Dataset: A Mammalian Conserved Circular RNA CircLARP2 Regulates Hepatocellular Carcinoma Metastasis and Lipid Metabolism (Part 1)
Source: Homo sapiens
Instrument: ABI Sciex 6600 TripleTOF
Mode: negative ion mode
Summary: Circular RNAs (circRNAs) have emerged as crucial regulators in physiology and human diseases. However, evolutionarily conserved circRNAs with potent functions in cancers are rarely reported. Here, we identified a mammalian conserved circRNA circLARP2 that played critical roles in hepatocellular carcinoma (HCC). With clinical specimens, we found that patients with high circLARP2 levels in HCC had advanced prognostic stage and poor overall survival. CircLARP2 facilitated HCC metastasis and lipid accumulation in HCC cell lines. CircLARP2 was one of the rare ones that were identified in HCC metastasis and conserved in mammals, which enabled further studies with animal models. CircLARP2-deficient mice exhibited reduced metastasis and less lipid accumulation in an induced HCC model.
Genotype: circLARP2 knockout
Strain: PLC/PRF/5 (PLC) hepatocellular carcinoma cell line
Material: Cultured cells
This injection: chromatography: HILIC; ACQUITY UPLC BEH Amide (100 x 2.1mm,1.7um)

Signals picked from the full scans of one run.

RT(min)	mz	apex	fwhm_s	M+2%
4.84	410.909	2.4e3	5	-
4.84	886.768	2.1e3	8	-
4.84	788.785	2.1e3	8	-
4.84	392.877	2.0e3	8	-
4.84	1176.694	1.9e3	7	-
4.84	163.062	1.7e3	4	-
4.84	818.792	1.6e3	6	-
4.84	1082.726	1.5e3	5	-
4.84	134.946	1.2e3	5	-
4.84	353.834	1.1e3	8	-
4.85	748.851	7.7e3	7	-
4.85	843.839	6.9e3	8	-
4.85	182.076	6.6e3	7	-
4.85	351.842	3.2e3	8	-
4.85	883.776	1.6e3	8	-
4.86	1136.762	5.9e3	7	-
4.86	944.806	4.9e3	6	22
4.86	1099.819	2.9e3	7	-
4.86	351.847	2.9e3	5	-
4.86	687.815	2.1e3	7	-
4.86	254.176	1.7e3	7	-
4.86	652.878	1.2e3	6	-
4.87	1138.765	6.2e3	8	-
4.87	156.505	6.1e3	10	-
4.87	997.874	4.5e3	7	-
4.87	711.904	4.1e3	5	-
4.87	1041.791	3.6e3	7	-
4.87	449.506	1.8e3	7	-
4.87	984.751	1.7e3	3	-
4.87	808.871	1.6e3	4	-
4.87	183.073	1.5e3	6	-
4.87	848.816	1.5e3	5	-
4.87	1159.852	1.2e3	5	-
4.87	547.179	1.1e3	6	-
4.88	803.915	7.5e3	5	-
4.88	220.022	7.4e3	8	-
4.88	552.894	7.1e3	9	-
4.88	941.818	5.9e3	8	-
4.88	669.952	5.2e3	7	-
4.88	473.992	4.8e3	7	-
4.88	905.857	4.4e3	5	37
4.88	1099.844	3.1e3	5	-
4.88	1003.836	3.0e3	5	61
4.88	865.905	2.7e3	7	-
4.88	651.867	2.4e3	7	-
4.88	749.849	2.2e3	9	-
4.88	858.976	1.9e3	7	-
4.88	743.863	1.7e3	6	-
4.88	1061.859	1.7e3	5	-
4.88	962.921	1.6e3	5	-
4.88	1043.783	1.5e3	6	-
4.88	161.045	1.5e3	11	-
4.88	727.017	1.5e3	7	-
4.88	1193.823	1.5e3	7	-
4.88	956.950	1.4e3	5	-
4.88	730.849	1.2e3	4	-
4.88	1037.805	1.2e3	4	-
4.88	1103.797	1.1e3	5	-
4.88	1135.795	1.1e3	5	-
4.88	1159.822	1.1e3	5	-
4.88	563.947	1.1e3	7	-
4.89	899.895	7.7e3	6	90
4.89	373.058	7.1e3	6	-
4.89	571.977	6.1e3	6	-
4.89	760.991	5.4e3	4	-
4.89	802.927	4.0e3	5	-
4.89	531.049	3.7e3	5	-
4.89	767.926	3.5e3	5	-
4.89	999.864	3.5e3	7	-
4.89	965.886	3.2e3	4	-
4.89	633.007	3.0e3	6	-
4.89	670.970	3.0e3	3	-
4.89	1097.833	3.0e3	3	-
4.89	963.893	2.9e3	6	-
4.89	369.084	2.8e3	5	-
4.89	378.020	2.7e3	5	-
4.89	809.882	2.6e3	6	-
4.89	671.953	2.4e3	5	27
4.89	866.922	2.1e3	5	-
4.89	769.928	2.0e3	4	-
4.89	860.971	1.8e3	5	-
4.89	1195.827	1.7e3	5	-
4.89	1002.857	1.7e3	5	-
4.89	1197.802	1.6e3	5	92
4.89	958.953	1.3e3	3	-
4.89	367.990	1.1e3	5	-
4.89	868.904	1.1e3	6	-
4.90	569.010	8.7e3	5	35
4.90	467.062	7.7e3	7	26
4.90	473.999	6.1e3	8	-
4.90	764.974	4.2e3	5	53
4.90	514.955	3.7e3	6	-
4.90	535.026	3.4e3	5	-
4.90	475.997	2.5e3	5	-
4.90	710.900	2.5e3	7	-
4.90	377.029	2.4e3	6	-
4.90	731.991	2.2e3	3	-
4.90	213.383	1.9e3	5	-
4.90	824.993	1.7e3	5	-
4.90	841.851	1.7e3	6	-
4.90	635.010	1.6e3	5	-
4.90	441.974	1.6e3	3	-
4.90	574.980	1.5e3	6	-
4.90	146.082	1.5e3	8	-
4.90	1058.904	1.5e3	5	-
4.90	960.921	1.4e3	7	-
4.90	1054.925	1.3e3	3	-
4.90	1063.870	1.3e3	4	-
4.91	565.035	7.8e3	7	-
4.91	663.016	4.8e3	5	-
4.91	433.076	3.5e3	6	-
4.91	730.985	2.7e3	5	-
4.91	762.991	2.2e3	6	-
4.91	665.014	2.1e3	4	-
4.91	1101.821	1.9e3	5	-
4.91	939.823	1.5e3	7	-
4.91	468.056	1.5e3	5	-
4.91	631.025	1.2e3	5	-
4.92	182.072	6.9e3	4	-
4.92	417.937	2.7e3	5	-
4.92	770.933	2.2e3	5	-
4.92	119.049	1.9e3	7	-
4.92	400.098	1.9e3	6	-
4.92	315.099	1.8e3	5	-
4.92	115.714	1.4e3	7	-
4.92	465.970	1.3e3	7	-
4.92	524.116	1.3e3	4	-
4.92	244.057	1.2e3	6	-
4.93	567.038	2.7e3	6	-
4.93	303.080	2.3e3	6	-
4.93	314.980	1.6e3	4	-
4.93	410.905	1.5e3	3	-
4.93	179.508	1.3e3	5	-
4.93	164.042	1.2e3	5	-
4.94	492.002	8.5e3	3	-
4.94	728.882	7.9e3	3	-
4.94	589.978	4.6e3	5	-
4.94	221.984	4.6e3	7	-
4.94	128.034	4.1e3	7	-
4.94	687.959	4.0e3	3	-
4.94	826.857	3.8e3	3	-
4.94	785.938	3.2e3	3	-
4.94	595.955	2.3e3	3	-
4.94	789.912	2.2e3	3	-
4.94	689.951	2.0e3	3	-
4.94	215.102	2.0e3	5	-
4.94	924.836	1.8e3	4	-
4.96	436.943	9.8e3	3	-
4.96	632.901	5.7e3	4	-
4.96	691.939	4.1e3	5	-
4.96	396.025	2.9e3	3	-
4.96	572.855	2.4e3	2	-
4.96	421.075	2.2e3	3	-
4.96	594.966	2.1e3	2	-
4.96	555.997	2.1e3	3	-
4.96	591.989	2.0e3	5	-
4.96	1006.830	1.1e3	5	-
4.97	476.033	8.1e3	3	-
4.97	480.004	7.9e3	3	-
4.97	712.908	6.7e3	3	-
4.97	147.066	5.3e3	6	-
4.97	577.984	4.6e3	3	-
4.97	217.001	4.1e3	8	-
4.97	345.069	3.0e3	4	-
4.97	99.008	1.3e3	7	-
4.98	542.058	8.1e3	3	-
4.98	206.010	7.8e3	5	-
4.98	558.036	7.3e3	3	-
4.98	307.112	7.2e3	4	-
4.98	562.010	5.1e3	3	-
4.98	644.016	3.9e3	3	-
4.98	242.063	3.4e3	6	-
4.98	230.046	3.2e3	5	-
4.99	844.965	8.4e3	3	-
4.99	546.034	8.3e3	3	-
4.99	624.065	7.6e3	3	-
4.99	706.068	6.2e3	5	-
4.99	722.039	5.2e3	3	-
4.99	804.048	4.0e3	3	-
4.99	344.073	3.6e3	4	-
4.99	688.948	3.6e3	4	-
4.99	329.096	3.5e3	3	-
4.99	171.029	3.1e3	7	-
4.99	288.012	3.1e3	3	-
4.99	846.975	2.6e3	4	-
4.99	426.960	2.2e3	3	-
4.99	127.003	1.3e3	4	-
5.00	628.043	6.3e3	3	-
5.00	748.992	5.1e3	3	-
5.00	672.978	4.5e3	5	-
5.00	852.952	3.4e3	3	-
5.00	911.994	3.2e3	4	-
5.00	299.006	2.7e3	10	-
5.00	1156.998	2.7e3	3	-
5.00	652.007	2.1e3	5	-
5.00	816.030	1.7e3	5	-
5.00	619.097	1.4e3	5	-
5.01	694.067	7.0e3	8	-
5.01	754.976	6.4e3	4	-
5.01	918.982	5.5e3	5	-
5.01	1075.004	5.2e3	3	-
5.01	1000.992	5.1e3	5	-
5.01	534.025	2.5e3	5	-
5.01	870.074	2.3e3	4	-
5.01	698.031	2.2e3	3	-
5.01	1034.076	2.2e3	3	-
5.01	381.010	2.1e3	11	-
5.01	672.085	1.8e3	7	-
5.01	980.019	1.5e3	5	-
5.01	201.029	1.2e3	3	-
5.02	612.061	9.3e3	9	-
5.02	263.015	4.9e3	5	-
5.02	427.016	4.6e3	10	-
5.02	776.071	4.6e3	8	-
5.02	1082.995	4.1e3	8	-
5.02	373.012	3.5e3	10	-
5.02	161.043	2.9e3	4	-
5.02	1010.043	2.4e3	7	-
5.02	969.037	1.9e3	6	-
5.02	918.107	1.6e3	3	-
5.02	406.069	1.5e3	5	-
5.02	940.093	1.4e3	7	-
5.02	928.028	1.4e3	3	-
5.02	1116.078	1.2e3	5	-
5.03	410.984	6.7e3	10	-
5.03	492.991	5.5e3	7	-
5.03	445.083	4.4e3	7	-
5.03	658.005	3.2e3	7	-
5.03	458.039	2.8e3	6	-
5.03	1019.000	2.7e3	7	-
5.03	181.009	2.6e3	5	-
5.03	940.070	2.4e3	6	-
5.03	444.972	2.3e3	5	-
5.03	581.134	2.1e3	4	-
5.03	630.040	1.5e3	4	-
5.03	447.034	1.5e3	5	-
5.04	345.013	9.4e3	5	-
5.04	1149.007	8.9e3	6	-
5.04	622.052	5.3e3	12	-
5.04	545.010	3.6e3	5	-
5.04	1174.056	3.0e3	4	-
5.04	876.038	2.7e3	7	-
5.04	455.012	2.3e3	10	-
5.04	1196.080	2.2e3	4	-
5.04	362.979	2.1e3	10	-
5.04	836.096	1.4e3	9	-
5.04	335.038	1.4e3	9	-
5.04	936.980	1.3e3	7	-
5.04	827.124	1.1e3	5	-
5.06	986.011	4.9e3	7	-
5.06	743.108	4.5e3	6	-
5.06	868.057	4.5e3	6	-
5.06	251.102	4.1e3	4	-
5.06	328.986	3.2e3	6	-
5.06	1040.052	3.2e3	6	-
5.06	734.018	3.1e3	6	-
5.06	964.044	2.8e3	4	-
5.06	1122.057	2.7e3	7	-
5.06	362.987	2.1e3	6	-
5.06	745.132	2.0e3	4	-
5.06	1122.092	1.8e3	7	-
5.06	772.989	1.5e3	3	-
5.06	623.046	1.4e3	6	-
5.06	663.125	1.4e3	4	-
5.06	959.068	1.2e3	6	-
5.06	1104.077	1.1e3	4	-
5.07	704.053	7.7e3	9	-
5.07	786.055	7.0e3	5	-
5.07	825.121	6.7e3	4	-
5.07	467.558	6.3e3	3	-
5.07	579.116	6.0e3	5	-
5.07	907.123	5.7e3	4	-
5.07	1051.045	4.2e3	6	-
5.07	509.021	3.6e3	8	-
5.07	1071.128	3.6e3	3	-
5.07	1111.587	3.5e3	6	-
5.07	1174.028	2.8e3	6	-
5.07	1133.050	2.7e3	4	-
5.07	855.090	2.7e3	3	-
5.07	280.978	2.5e3	12	-
5.07	794.048	2.4e3	7	-
5.07	1032.054	2.3e3	6	-
5.07	787.048	2.0e3	5	-
5.07	1092.039	1.8e3	9	-
5.07	1022.072	1.7e3	6	-
5.07	712.053	1.6e3	6	-
5.07	499.040	1.3e3	6	-
5.07	143.498	1.1e3	5	-
5.07	1051.020	1.1e3	8	-
5.08	1180.085	9.2e3	6	-
5.08	497.109	6.5e3	4	-
5.08	743.122	5.4e3	4	-
5.08	958.037	5.4e3	3	-
5.08	950.057	3.7e3	5	-
5.08	608.984	2.8e3	4	-
5.08	1150.021	2.5e3	8	-
5.08	1070.576	2.0e3	5	-
5.08	575.989	1.3e3	5	-
5.08	141.583	1.2e3	5	-
5.09	1180.105	9.9e3	6	-
5.09	627.022	4.5e3	3	-
5.09	978.036	3.5e3	5	-
5.09	1182.114	2.5e3	6	-
5.09	791.028	1.2e3	7	-
5.09	536.995	1.2e3	6	-
5.10	1068.019	3.8e3	8	-
5.10	838.048	3.2e3	3	-
5.10	1193.566	2.7e3	4	-
5.10	1100.996	1.4e3	6	-
5.10	1044.536	1.2e3	5	-
5.10	1143.046	1.2e3	4	-
5.11	691.004	2.4e3	8	-
5.11	794.550	2.2e3	7	-
5.11	528.983	1.1e3	6	-
5.12	1085.559	2.3e3	5	-
5.12	876.272	2.2e3	4	-
5.12	690.989	2.0e3	14	-
5.12	757.082	1.3e3	4	-
5.12	610.988	1.3e3	8	-
5.12	472.887	1.3e3	6	-
5.12	801.057	1.3e3	8	-
5.12	729.056	1.3e3	5	-
5.13	549.307	6.9e3	3	-
5.13	608.990	2.6e3	11	-
5.13	854.994	2.0e3	14	-
5.13	1101.027	1.3e3	8	-
5.13	581.041	1.2e3	4	-
5.13	143.505	1.2e3	5	-
5.13	802.040	1.2e3	4	-
5.14	211.003	6.1e3	5	-
5.14	897.043	2.8e3	6	-
5.14	1032.076	2.6e3	3	-
5.14	987.019	2.3e3	9	-
5.14	390.654	1.8e3	6	-
5.14	936.996	1.8e3	12	-
5.14	1153.050	1.8e3	7	-
5.14	719.371	1.2e3	15	-
5.15	1134.055	8.8e3	3	25
5.15	631.057	6.5e3	5	-
5.15	1036.568	6.3e3	3	-
5.15	1159.561	6.1e3	3	-
5.15	222.328	6.1e3	5	-
5.15	800.056	6.0e3	6	-
5.15	1118.571	5.2e3	5	-
5.15	995.564	4.8e3	4	-
5.15	232.020	4.5e3	3	-
5.15	954.562	4.2e3	4	-
5.15	815.029	3.8e3	5	-
5.15	773.004	3.3e3	6	-
5.15	1048.065	3.1e3	5	-
5.15	1078.068	2.9e3	4	-
5.15	1178.539	2.6e3	5	-
5.15	962.564	2.0e3	5	-
5.15	795.522	1.7e3	5	-
5.15	1153.582	1.3e3	3	-
5.15	390.630	1.1e3	5	-
5.15	876.058	1.1e3	4	-
5.15	647.058	1.1e3	5	-
5.16	972.024	3.2e3	3	-
5.16	1003.547	3.0e3	7	-
5.16	537.017	2.8e3	14	-
5.16	1006.547	2.0e3	3	-
5.16	1076.016	1.1e3	3	-
5.17	632.043	2.8e3	8	-
5.17	914.057	2.5e3	4	-
5.17	637.059	2.2e3	9	-
5.17	647.036	1.6e3	15	-
5.18	1085.068	8.8e3	13	-
5.18	146.045	8.4e3	3	-
5.18	390.031	7.5e3	19	-
5.18	472.037	6.6e3	16	-
5.18	556.058	6.1e3	5	-
5.18	650.001	2.4e3	7	-
5.18	1121.514	1.7e3	10	-
5.18	776.048	1.7e3	5	-
5.20	549.300	9.9e3	12	-
5.20	802.075	4.8e3	4	-
5.20	720.062	3.1e3	4	-
5.20	1097.727	1.7e3	5	-
5.20	79.389	1.6e3	10	-
5.20	444.075	1.2e3	3	-
5.21	222.325	8.0e3	6	-
5.21	631.041	7.8e3	17	-
5.21	1044.560	4.9e3	11	-
5.21	619.022	3.5e3	12	-
5.21	63.863	2.3e3	7	-
5.21	865.023	2.0e3	8	-
5.21	733.005	1.6e3	10	-
5.21	79.415	1.6e3	4	-
5.21	896.018	1.2e3	4	-
5.21	877.272	1.2e3	9	-
5.21	1070.739	1.2e3	7	-
5.21	1015.026	1.2e3	4	-
5.21	772.981	1.2e3	7	-
5.21	809.010	1.2e3	8	-
5.21	719.321	1.2e3	5	-
5.22	1178.562	4.5e3	5	-
5.22	958.023	2.8e3	7	-
5.22	1055.541	2.8e3	9	-
5.22	713.787	2.3e3	9	-
